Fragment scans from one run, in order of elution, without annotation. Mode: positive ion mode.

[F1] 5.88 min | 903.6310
(471.3080;999)
(455.3105;321)
(472.3086;300)
(457.2930;216)
(456.3153;115)
(473.3035;105)
(413.3006;61)
(271.2050;58)
(395.2995;40)
(454.2978;39)
(453.2910;39)
(184.0699;37)
(455.1996;36)
(458.2946;36)
(474.3268;35)
(469.2979;34)
(397.3241;32)
(496.3451;31)
(456.1907;31)
(414.3098;28)
(456.2627;28)
(458.2454;27)

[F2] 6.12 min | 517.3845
(515.3345;999)
(184.0777;758)
(454.2984;748)
(463.2881;563)
(462.2681;485)
(455.3083;450)
(107.0837;422)
(472.3155;422)
(502.3560;403)
(126.0195;383)
(255.2015;367)
(227.1357;353)
(319.2057;331)
(241.1967;326)
(500.3479;317)
(514.3311;314)
(253.1888;304)
(337.2464;301)
(347.2430;265)
(248.0935;259)
(457.3388;243)
(487.2520;243)

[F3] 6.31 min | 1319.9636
(887.6377;999)
(888.6415;578)
(473.3220;218)
(889.6443;171)
(455.3119;74)
(474.3265;65)
(890.6451;38)
(456.3157;25)

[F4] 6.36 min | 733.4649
(301.1385;999)
(184.0705;646)
(302.1437;187)
(455.3128;62)
(473.3262;44)
(185.0765;32)
(184.0091;27)
(342.1678;21)
(453.2860;21)

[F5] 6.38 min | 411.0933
(411.0920;999)
(253.1903;259)
(255.2088;203)
(395.2906;171)
(147.1109;164)
(216.9783;150)
(254.2026;126)
(143.0868;124)
(302.0428;115)
(105.0592;106)
(159.1134;104)
(227.0249;99)
(155.0877;93)
(225.1671;93)
(225.0573;91)
(121.0981;91)
(271.1969;73)
(213.1588;73)
(223.1098;72)
(226.0291;72)
(175.1058;71)
(247.1943;68)

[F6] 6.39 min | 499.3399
(473.3206;999)
(499.3364;796)
(455.3120;529)
(474.3257;346)
(456.3128;288)
(475.3329;158)
(497.3313;107)
(457.3255;92)
(184.0714;80)
(496.3286;80)
(254.1885;75)
(201.1709;59)
(105.1123;49)
(159.1170;48)
(147.1055;47)
(476.3161;46)
(255.2101;44)
(497.2876;36)
(189.1084;35)
(329.2558;34)
(481.2767;34)
(153.1217;33)

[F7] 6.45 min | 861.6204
(455.3110;999)
(456.3164;336)
(429.2969;241)
(430.2997;90)
(457.3164;43)
(397.3007;39)
(473.3174;39)
(453.2900;36)
(447.3097;32)
(431.2895;26)
(184.0703;25)
(859.5385;25)

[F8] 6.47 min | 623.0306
(623.0331;999)
(540.0052;924)
(477.9899;390)
(558.0158;331)
(475.9952;196)
(393.9664;194)
(415.9752;156)
(455.9890;154)
(413.9748;135)
(541.0082;110)
(331.9511;105)
(539.9171;86)
(351.9613;74)
(289.9404;73)
(287.9505;72)
(373.9635;72)
(125.9890;70)
(478.9954;69)
(457.9815;67)
(311.9476;58)
(290.9281;55)
(333.9499;54)

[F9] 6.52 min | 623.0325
(540.0065;999)
(623.0311;837)
(477.9892;390)
(558.0172;284)
(475.9955;247)
(455.9883;247)
(393.9708;220)
(413.9735;191)
(331.9551;166)
(541.0106;133)
(415.9734;115)
(351.9597;111)
(289.9377;90)
(457.9749;81)
(373.9695;64)
(349.9648;60)
(311.9491;60)
(291.9409;58)
(287.9490;57)
(559.0129;53)
(245.9344;52)
(292.9233;52)

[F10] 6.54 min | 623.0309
(623.0345;999)
(540.0067;917)
(477.9908;422)
(558.0159;290)
(393.9712;281)
(455.9851;224)
(415.9730;204)
(475.9908;185)
(331.9523;147)
(413.9738;132)
(541.0187;123)
(351.9622;112)
(373.9610;61)
(329.9550;60)
(478.9806;58)
(289.9359;57)
(395.9574;56)
(457.9753;52)
(248.9759;47)
(291.9339;47)
(204.9699;43)
(539.8711;43)

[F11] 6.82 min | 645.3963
(469.3658;999)
(184.0700;450)
(459.3976;392)
(470.3612;303)
(146.9817;143)
(199.0232;88)
(583.4049;84)
(458.3916;81)
(334.2433;75)
(209.0623;66)
(333.2406;61)
(460.4072;61)
(643.3687;61)
(351.2490;59)
(468.3634;58)
(377.3236;57)
(187.0672;55)
(381.2079;53)
(96.0225;53)
(357.2143;49)
(418.4024;47)
(341.1487;47)

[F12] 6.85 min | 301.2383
(184.0699;999)
(208.2039;617)
(209.2081;129)
(236.2321;123)
(185.0687;51)
(124.9963;45)
(183.9878;31)
(208.1582;31)
(107.0742;25)
(184.0140;21)

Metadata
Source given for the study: animalia
MS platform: maXis
Preparation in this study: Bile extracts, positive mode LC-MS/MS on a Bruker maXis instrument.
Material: bile
Method: positive mode LC-MS/MS, maXis
Data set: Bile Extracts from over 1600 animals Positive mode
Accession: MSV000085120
